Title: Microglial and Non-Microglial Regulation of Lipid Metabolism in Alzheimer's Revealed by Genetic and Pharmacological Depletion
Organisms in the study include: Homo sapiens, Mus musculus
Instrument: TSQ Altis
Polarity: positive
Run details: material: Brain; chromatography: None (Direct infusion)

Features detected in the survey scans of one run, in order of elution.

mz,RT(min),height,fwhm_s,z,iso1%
644.6,0.78,3.1e5,20,-,-
561.6,0.78,3.1e5,22,-,-
731.0,0.78,3.1e5,5,-,-
526.2,0.78,2.9e5,18,-,-
646.9,0.78,2.6e5,4,-,-
968.2,0.79,3.3e5,4,-,-
997.1,0.79,3.1e5,9,-,-
588.9,0.79,2.4e5,3,-,-
533.0,0.79,2.4e5,5,-,-
620.5,0.79,3.7e5,16,-,-
942.3,0.79,3.4e5,12,-,-
901.7,0.79,3.2e5,15,-,-
644.2,0.79,2.6e5,6,-,-
700.8,0.81,3.6e5,2,-,-
654.2,0.81,3.1e5,3,-,-
905.5,0.82,3.7e5,15,-,-
884.2,0.82,3.2e5,5,-,-
544.8,0.82,3.1e5,10,-,-
750.0,0.82,3.0e5,4,-,-
715.7,0.82,2.3e5,4,-,-
978.8,0.83,3.6e5,29,-,-
838.1,0.83,3.5e5,4,-,-
971.7,0.83,3.2e5,13,-,-
733.8,0.83,3.2e5,5,-,-
609.1,0.83,3.0e5,15,-,-
560.9,0.83,2.9e5,4,-,-
505.6,0.83,2.7e5,3,-,-
615.3,0.84,3.3e5,4,-,-
720.1,0.84,3.3e5,7,-,-
885.3,0.84,3.2e5,15,-,-
679.0,0.84,2.9e5,7,-,-
503.8,0.84,2.7e5,7,-,-
553.9,0.84,2.2e5,5,-,-
539.8,0.84,2.0e5,3,-,-
722.9,0.84,2.5e5,4,-,-
673.5,0.85,3.8e5,7,-,-
961.5,0.85,3.7e5,273,-,-
719.5,0.85,3.7e5,8,-,-
530.4,0.85,3.1e5,8,-,-
757.2,0.85,2.8e5,5,-,-
906.7,0.85,2.7e5,5,-,-
614.9,0.86,3.8e5,6,-,-
963.5,0.86,3.8e5,12,-,-
814.0,0.86,3.7e5,5,-,-
990.7,0.86,3.7e5,5,-,-
565.0,0.86,3.6e5,11,-,-
584.2,0.86,3.5e5,10,-,-
972.7,0.86,3.5e5,5,-,-
533.7,0.86,3.3e5,13,-,-
502.9,0.86,3.3e5,6,-,-
638.9,0.86,3.2e5,5,-,-
959.3,0.86,3.1e5,3,-,-
631.1,0.87,3.5e5,4,-,-
989.8,0.87,3.5e5,9,-,-
954.8,0.87,3.5e5,6,-,-
678.1,0.87,3.4e5,5,-,-
949.5,0.87,3.3e5,3,-,-
563.2,0.87,3.3e5,15,-,-
508.0,0.87,2.7e5,9,-,-
572.3,0.88,3.8e5,3,-,-
976.1,0.88,3.7e5,5,-,-
965.9,0.88,3.7e5,9,-,-
918.8,0.88,3.5e5,18,-,-
602.6,0.88,3.5e5,257,-,-
615.6,0.88,3.4e5,6,-,-
953.3,0.88,3.3e5,255,-,-
676.1,0.88,3.3e5,14,-,-
905.1,0.88,3.3e5,11,-,-
632.7,0.88,3.2e5,4,-,-
546.4,0.88,3.2e5,8,-,-
506.5,0.88,3.2e5,13,-,-
943.0,0.88,3.0e5,10,-,-
684.0,0.88,2.9e5,4,-,-
758.8,0.88,2.8e5,3,-,-
511.8,0.88,2.7e5,5,-,-
754.7,0.88,2.5e5,4,-,-
604.6,0.89,3.8e5,8,-,-
935.3,0.89,3.7e5,277,-,-
876.9,0.89,3.6e5,7,-,-
715.0,0.89,3.6e5,13,-,-
617.7,0.89,3.5e5,7,-,-
624.6,0.89,3.4e5,258,-,-
752.0,0.89,3.3e5,8,-,-
621.1,0.89,3.1e5,11,-,-
871.9,0.89,2.8e5,4,-,-
582.2,0.89,2.0e5,8,-,-
562.5,0.90,3.7e5,16,-,-
683.0,0.90,3.6e5,8,-,-
652.5,0.90,3.0e5,15,-,-
512.8,0.90,3.0e5,7,-,-
583.0,0.90,3.0e5,11,-,-
581.3,0.90,2.5e5,13,-,-
946.5,0.90,3.7e5,23,-,-
618.2,0.90,3.7e5,4,-,-
765.8,0.90,3.7e5,5,-,-
914.5,0.90,3.6e5,6,-,-
938.7,0.90,3.6e5,8,-,-
985.6,0.90,3.4e5,4,1,82
987.6,0.90,3.3e5,19,-,-
887.2,0.90,3.0e5,5,-,-
